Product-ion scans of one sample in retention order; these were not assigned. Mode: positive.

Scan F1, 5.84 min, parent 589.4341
ABUNDANT (over 40%): 299.1407 300.1430 | LESS ABUNDANT (10 to 40%): 301.1519 587.4202 587.5525 279.2329 | LOW ABUNDANCE (up to 10%): 239.1169 337.2363 319.2260 575.4655 226.1053 586.4485 109.1005 557.3917

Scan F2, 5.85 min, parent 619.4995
ABUNDANT (over 40%): 617.4750 619.4910 | LESS ABUNDANT (10 to 40%): 337.2361 339.2502 | LOW ABUNDANCE (up to 10%): 616.4671 338.2402 540.0091

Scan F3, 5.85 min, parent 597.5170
ABUNDANT (over 40%): 561.4872 595.4307 405.3762 406.3766 578.4858 579.4997 559.4727 577.4854 435.3545 281.2462 279.2321 245.2307 | LESS ABUNDANT (10 to 40%): 580.5017 562.4928

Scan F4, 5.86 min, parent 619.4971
ABUNDANT (over 40%): 617.4752 619.4891 | LESS ABUNDANT (10 to 40%): 339.2508 337.2348 | LOW ABUNDANCE (up to 10%): 338.2369 616.4623 540.0174

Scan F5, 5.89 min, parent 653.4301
ABUNDANT (over 40%): 391.1972 | LESS ABUNDANT (10 to 40%): 393.1929 371.1732 653.4281 373.1782 389.1773 619.4425 392.2016 651.3941 | LOW ABUNDANCE (up to 10%): 360.3293 299.2561 394.1912 651.2189 390.1857

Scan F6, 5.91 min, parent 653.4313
ABUNDANT (over 40%): 391.2001 | LESS ABUNDANT (10 to 40%): 653.4247 393.1982 392.2037 373.1857 371.1718 651.4097 | LOW ABUNDANCE (up to 10%): 374.1926 389.1752 375.1838 394.1978 281.2553 199.0253 343.2733

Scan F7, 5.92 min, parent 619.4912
ABUNDANT (over 40%): 619.4907 | LESS ABUNDANT (10 to 40%): 617.4752 339.2521 | LOW ABUNDANCE (up to 10%): 337.2340 340.2535 616.4608 338.2404 540.0065

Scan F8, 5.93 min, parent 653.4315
ABUNDANT (over 40%): 391.1980 393.1958 | LESS ABUNDANT (10 to 40%): 373.1839 653.4329 651.4207 371.1747 375.1891 392.2039 389.1835 650.3713 | LOW ABUNDANCE (up to 10%): 355.1702 283.0824 376.1674 149.1377

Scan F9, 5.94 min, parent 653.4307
ABUNDANT (over 40%): 391.1974 | LESS ABUNDANT (10 to 40%): 393.1945 653.4286 373.1840 371.1738 389.1821 392.2025 281.2472 | LOW ABUNDANCE (up to 10%): 372.1775 651.4106 375.1860 394.2001 262.2351 243.0597

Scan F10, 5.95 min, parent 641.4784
ABUNDANT (over 40%): 641.4719 361.2338 | LESS ABUNDANT (10 to 40%): 639.4535 638.4271 638.4644 | LOW ABUNDANCE (up to 10%): 325.2121 362.2287 207.0892 359.2129 133.0870 394.1997 360.3228 426.3547 498.5458

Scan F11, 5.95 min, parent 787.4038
ABUNDANT (over 40%): 619.4919 620.4948 | LESS ABUNDANT (10 to 40%): 184.0746 340.2559 621.5023 | LOW ABUNDANCE (up to 10%): 618.4628 617.4745 339.2489 619.4285 622.4910 784.5677 616.4550 454.8616 615.4591

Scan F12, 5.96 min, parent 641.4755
ABUNDANT (over 40%): 641.4716 361.2383 | LESS ABUNDANT (10 to 40%): 639.4517 359.2213 | LOW ABUNDANCE (up to 10%): 638.4433 360.2281 370.2053 517.3879 611.4046 491.2587 206.9917 227.2034 546.6238 281.2407

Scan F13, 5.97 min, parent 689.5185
ABUNDANT (over 40%): 689.5175 | LESS ABUNDANT (10 to 40%): 646.4171 647.4247 687.5078 686.4163 654.3761 | LOW ABUNDANCE (up to 10%): 523.3634 391.2073 687.4512 686.5735 269.0340 686.4746 392.2041 169.1216

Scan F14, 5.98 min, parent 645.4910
ABUNDANT (over 40%): 645.4940 | LESS ABUNDANT (10 to 40%): 642.4771 361.2312 643.4879 352.1816 362.2339 192.0247 329.2489 347.2314 134.9844 563.2486 174.9935 326.1344 601.3944

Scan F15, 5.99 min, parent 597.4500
ABUNDANT (over 40%): 597.4455 319.2256 595.4261 579.4987 299.2594 | LESS ABUNDANT (10 to 40%): 281.2484 561.4856 301.2136 320.2285 297.2397 559.4820 562.4993 580.5051 541.4650

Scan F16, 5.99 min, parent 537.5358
ABUNDANT (over 40%): 282.2812 537.5411 299.3086 283.2814 | LESS ABUNDANT (10 to 40%): 281.2943 489.4472 256.2675 300.3055 150.1397 535.3451 256.1788 489.8034 501.4749 503.4635

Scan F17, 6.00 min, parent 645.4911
ABUNDANT (over 40%): 645.4911 | LESS ABUNDANT (10 to 40%): 642.4924 335.1494 603.4270 | LOW ABUNDANCE (up to 10%): 573.4456 185.0085 323.0655 190.9084 361.2273 615.3521 641.4709 348.1857 600.3863 239.0333

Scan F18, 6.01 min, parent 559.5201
ABUNDANT (over 40%): 559.5132 557.4371 | LOW ABUNDANCE (up to 10%): 425.3413 543.4732 80.9461 545.4655 153.1848 179.1414 87.0476 135.1204 193.0849 95.0829 186.9721 90.9776

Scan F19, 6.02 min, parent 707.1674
ABUNDANT (over 40%): 707.1686 | LOW ABUNDANCE (up to 10%): 223.0634 361.0174 447.1137 373.0888 355.0717 372.1014 284.8159 299.0608 641.4816 287.0057 123.0855 431.0941 356.0746

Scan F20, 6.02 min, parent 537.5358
ABUNDANT (over 40%): 282.2798 537.5394 | LESS ABUNDANT (10 to 40%): 281.2973 299.3061 283.2849 300.3125 | LOW ABUNDANCE (up to 10%): 501.4724 329.3462 519.5163 534.4542 535.2906 467.4281 519.4783 535.4603

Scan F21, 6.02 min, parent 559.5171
ABUNDANT (over 40%): 559.5219 557.4425 | LOW ABUNDANCE (up to 10%): 438.4363 531.1432 527.4846 525.4713 155.1444 401.4243 123.1178 137.1278 179.1713 352.7978 115.0725 263.2401

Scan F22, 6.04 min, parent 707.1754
ABUNDANT (over 40%): 707.1661 | LOW ABUNDANCE (up to 10%): 373.1020 371.0995 287.0059 301.0595 357.0592 705.4784 302.0575 445.1382 641.4764 324.8896 703.3470 225.0479 356.0713

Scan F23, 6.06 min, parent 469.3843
ABUNDANT (over 40%): 469.3870 | LESS ABUNDANT (10 to 40%): 162.9075 | LOW ABUNDANCE (up to 10%): 83.0875 382.7832 205.0968 284.8113 379.3181 379.8932 311.8245 352.8023 450.4579 433.4159 239.9626 409.7743

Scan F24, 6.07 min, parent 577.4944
ABUNDANT (over 40%): 559.4742 575.4648 541.4583 | LESS ABUNDANT (10 to 40%): 560.4926 561.4850 543.4835 419.3941 450.3678 574.4680 545.4946 217.1954 507.4481 449.3632 137.1351

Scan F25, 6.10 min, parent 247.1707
ABUNDANT (over 40%): 124.0869 | LESS ABUNDANT (10 to 40%): 247.1682 125.0876 | LOW ABUNDANCE (up to 10%): 189.1153 80.9468 118.9680 165.1122 230.1346

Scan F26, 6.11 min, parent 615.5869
ABUNDANT (over 40%): 339.2510 615.5797 337.2361 613.4458 | LESS ABUNDANT (10 to 40%): 613.3841 359.2778 126.1391 82.9433 541.4432 317.1995 612.4260 576.3638 210.9177 560.2024

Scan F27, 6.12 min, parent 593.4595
ABUNDANT (over 40%): 310.3191 591.4576 590.4548 339.2486 327.3359 281.2460 277.2200 | LESS ABUNDANT (10 to 40%): 279.2292 319.2307 297.2488 577.4789 299.2587 137.1344 560.4624

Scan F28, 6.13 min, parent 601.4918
ABUNDANT (over 40%): 601.4839 599.4623 | LESS ABUNDANT (10 to 40%): 563.3948 583.4970 320.2308 | LOW ABUNDANCE (up to 10%): 598.4589 317.2152 319.2226 151.1092 306.1730 426.2462 597.4470 263.2366 292.9911

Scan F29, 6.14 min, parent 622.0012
ABUNDANT (over 40%): 619.4934 | LESS ABUNDANT (10 to 40%): 620.4973 618.4907 339.2494 393.9730 341.2077 477.9897 540.0038 541.0125 476.0004 228.9114 619.4235 | LOW ABUNDANCE (up to 10%): 558.0172 415.9802

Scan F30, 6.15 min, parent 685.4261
ABUNDANT (over 40%): 638.3187 359.8371 683.3763 649.5663 366.2042 360.9388 202.0128 510.2506 246.8387 553.4883 682.3177 192.8703 605.2029 647.4565

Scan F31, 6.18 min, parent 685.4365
ABUNDANT (over 40%): 685.4385 | LOW ABUNDANCE (up to 10%): 267.1731 352.7917 123.0430 266.8324 683.4996 621.8270 553.3572 625.4490 604.4521 385.3622 617.4238 649.4940 315.0834

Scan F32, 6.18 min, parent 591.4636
ABUNDANT (over 40%): 591.4561 | LESS ABUNDANT (10 to 40%): 309.3343 279.2361 339.2425 337.2457 588.5397 327.3395 310.3099 588.5038 589.4738 320.2343 317.2055 184.8874 338.3535

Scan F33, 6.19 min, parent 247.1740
ABUNDANT (over 40%): 124.0865 | LESS ABUNDANT (10 to 40%): 125.0892 | LOW ABUNDANCE (up to 10%): 235.8962 123.0945 80.9436 182.9727 165.1103 207.1460 166.1069 230.1376

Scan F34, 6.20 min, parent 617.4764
ABUNDANT (over 40%): 617.4752 | LESS ABUNDANT (10 to 40%): 615.5778 615.4710 540.0066 341.2043 | LOW ABUNDANCE (up to 10%): 614.4674 279.2320 615.4081 413.9745 287.9529 600.0749 342.2003 558.0214 269.9366

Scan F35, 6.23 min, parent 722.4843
ABUNDANT (over 40%): 685.4329 | LESS ABUNDANT (10 to 40%): 686.4414 663.4581 | LOW ABUNDANCE (up to 10%): 607.3927 551.3365 686.5090 342.7718 495.2726

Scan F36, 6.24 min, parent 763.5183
ABUNDANT (over 40%): 101.0692 | LESS ABUNDANT (10 to 40%): 190.9025 599.4668 184.0721 102.0743 597.4486 600.4881 761.1629 | LOW ABUNDANCE (up to 10%): 601.4951 318.2128 103.0760 263.8313 720.3713 187.1487

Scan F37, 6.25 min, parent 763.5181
ABUNDANT (over 40%): 101.0707 | LESS ABUNDANT (10 to 40%): 599.4599 284.8173 341.2002 | LOW ABUNDANCE (up to 10%): 190.8979 352.9728 492.3454 208.9121 101.0471 319.2213 705.9976 720.3683 427.7848 207.1296

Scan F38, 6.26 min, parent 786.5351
ABUNDANT (over 40%): 124.0850 | LESS ABUNDANT (10 to 40%): 125.0824 400.7370 184.0728 615.4454 435.0002 261.1476 284.8147 383.1525 214.0558 553.3210 318.9622 363.2341 619.4739

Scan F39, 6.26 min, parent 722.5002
ABUNDANT (over 40%): 685.4352 | LESS ABUNDANT (10 to 40%): 686.4356 663.4526 | LOW ABUNDANCE (up to 10%): 495.2704 664.4698 552.3239 607.3894 608.3946 551.3262

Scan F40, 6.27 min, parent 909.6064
ABUNDANT (over 40%): 247.1685 | LESS ABUNDANT (10 to 40%): 248.1680 573.4455 686.4396 389.8528 459.1498 216.0998 484.8120 742.8976 140.0548 233.1726 865.2855 402.7978 454.7491

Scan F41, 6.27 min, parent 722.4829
ABUNDANT (over 40%): 685.4359 | LESS ABUNDANT (10 to 40%): 686.4401 663.4517 551.3247 | LOW ABUNDANCE (up to 10%): 496.2720 439.1997

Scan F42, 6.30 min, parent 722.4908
ABUNDANT (over 40%): 685.4359 | LESS ABUNDANT (10 to 40%): 686.4359 663.4623 | LOW ABUNDANCE (up to 10%): 495.2686 664.4493 607.4099 551.3258 190.9041 496.2704 687.4426 607.3469 552.3288

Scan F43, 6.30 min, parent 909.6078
ABUNDANT (over 40%): 247.1686 | LESS ABUNDANT (10 to 40%): 685.4411 124.0860 248.1738 206.1383 584.7017 686.9726 743.3852 190.9002 189.1141 658.4312 | LOW ABUNDANCE (up to 10%): 142.9843 421.7569 575.4919

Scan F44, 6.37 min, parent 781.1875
ABUNDANT (over 40%): 781.1865 | LESS ABUNDANT (10 to 40%): 299.0645 | LOW ABUNDANCE (up to 10%): 355.0712 373.0973 372.1100 446.1215 448.1187 286.0103 615.4662 284.8211 298.0868 778.2402 223.0578 371.1127

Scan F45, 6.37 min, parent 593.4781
ABUNDANT (over 40%): 593.4778 | LESS ABUNDANT (10 to 40%): 310.3152 284.8144 327.3360 311.3179 477.0220 | LOW ABUNDANCE (up to 10%): 591.3652 261.2165 341.2041 209.0742 591.4624 180.8764 328.3375 555.8715

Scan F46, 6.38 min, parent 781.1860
ABUNDANT (over 40%): 781.1859 | LESS ABUNDANT (10 to 40%): 372.1013 | LOW ABUNDANCE (up to 10%): 356.0688 373.0989 431.0888 371.0976 429.0915 361.0299 358.0674 400.7350 355.0727 447.1304 363.0403 505.1151

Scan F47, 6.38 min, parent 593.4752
ABUNDANT (over 40%): 593.4758 | LESS ABUNDANT (10 to 40%): 339.2497 328.3333 340.2539 577.4764 590.4157 310.3138 | LOW ABUNDANCE (up to 10%): 264.8548 497.2787 205.0496 173.1332 352.1577 264.2451 354.7647

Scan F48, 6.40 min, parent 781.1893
ABUNDANT (over 40%): 781.1819 | LESS ABUNDANT (10 to 40%): 371.0982 | LOW ABUNDANCE (up to 10%): 115.0868 373.0960 447.1232 779.5016 356.0715 430.0826 437.1880 779.2117 513.2251 445.1192 615.4683 372.1042

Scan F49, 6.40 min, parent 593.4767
ABUNDANT (over 40%): 593.4749 | LESS ABUNDANT (10 to 40%): 327.3355 309.3239 310.3116 377.1001 497.2750 339.2531 | LOW ABUNDANCE (up to 10%): 279.2249 317.2202 235.2014 550.0590 410.2744 591.2787 267.1068

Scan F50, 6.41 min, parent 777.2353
ABUNDANT (over 40%): 371.0994 299.0628 357.0816 355.0677 638.4313 268.8226 | LESS ABUNDANT (10 to 40%): 341.0232 460.7194 209.0803 167.0571 239.1029 323.0314 511.6755 372.8836

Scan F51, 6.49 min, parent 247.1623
ABUNDANT (over 40%): 124.0872 | LESS ABUNDANT (10 to 40%): 247.1658 | LOW ABUNDANCE (up to 10%): 206.0141 80.9491 165.1108 206.1370 194.8600 189.1028 125.0883 166.1170

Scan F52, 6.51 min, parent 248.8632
ABUNDANT (over 40%): 124.0874 | LESS ABUNDANT (10 to 40%): 125.0854 80.9464 189.1161 | LOW ABUNDANCE (up to 10%): 247.1615 192.1814 148.0865 206.1413 149.0875 230.2092

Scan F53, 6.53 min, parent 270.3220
ABUNDANT (over 40%): 184.8562 171.1441 265.0628 143.9826 254.3075

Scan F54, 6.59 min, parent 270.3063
ABUNDANT (over 40%): 200.0060 213.0085 132.9848 190.0012 182.0941 181.0880

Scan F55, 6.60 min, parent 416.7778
ABUNDANT (over 40%): 80.9473 | LESS ABUNDANT (10 to 40%): 190.9022 415.2242 329.7170 152.0851 | LOW ABUNDANCE (up to 10%): 280.9928 76.0109 400.9960 399.2471 135.0044 372.7153 258.9987 82.9431 228.8969

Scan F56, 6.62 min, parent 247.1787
ABUNDANT (over 40%): 124.0862 | LESS ABUNDANT (10 to 40%): 165.1144 | LOW ABUNDANCE (up to 10%): 125.0902 206.1386 80.9476 137.0965

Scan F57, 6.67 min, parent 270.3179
ABUNDANT (over 40%): 270.3175 | LOW ABUNDANCE (up to 10%): 213.0004 186.2202 124.0857 187.2230

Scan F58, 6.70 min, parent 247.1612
ABUNDANT (over 40%): 124.0882 | LESS ABUNDANT (10 to 40%): 125.0870 | LOW ABUNDANCE (up to 10%): 165.1158 148.0856 206.1335 235.8964 190.1195 144.0646 212.8771 189.1105 223.8666

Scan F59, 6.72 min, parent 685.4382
ABUNDANT (over 40%): 685.4346 | LOW ABUNDANCE (up to 10%): 216.9223 683.5721 140.9053 507.2912 602.9281 203.0515 651.2197 215.0512 283.8467 124.0807 231.1881 426.1236 278.7191

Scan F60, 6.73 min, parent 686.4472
ABUNDANT (over 40%): 686.4424 | LOW ABUNDANCE (up to 10%): 351.8269 110.0539 647.2948 411.9641 288.8355 486.1575 410.8605 262.1738 284.8239 402.0107 475.9558 190.9001 371.0872

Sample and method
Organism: Homo sapiens
Mass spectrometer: maXis
Study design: Human blood plasma was collected over time after a dose of probe drugs (omeprazole, dextromethorphan, caffeine, midazolam) before and after antibiotic treatment to test how the gut microbiome affects drug metabolism. The data also serve to test ion identity networking.
Preparation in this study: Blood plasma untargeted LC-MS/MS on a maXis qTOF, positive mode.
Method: LC-MS/MS positive mode maXis
Clinical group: after antibiotics
Time: 360 min after dosing
Treatment: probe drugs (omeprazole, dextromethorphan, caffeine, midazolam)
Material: blood plasma
Study: INN - Drug Metabolism Blood
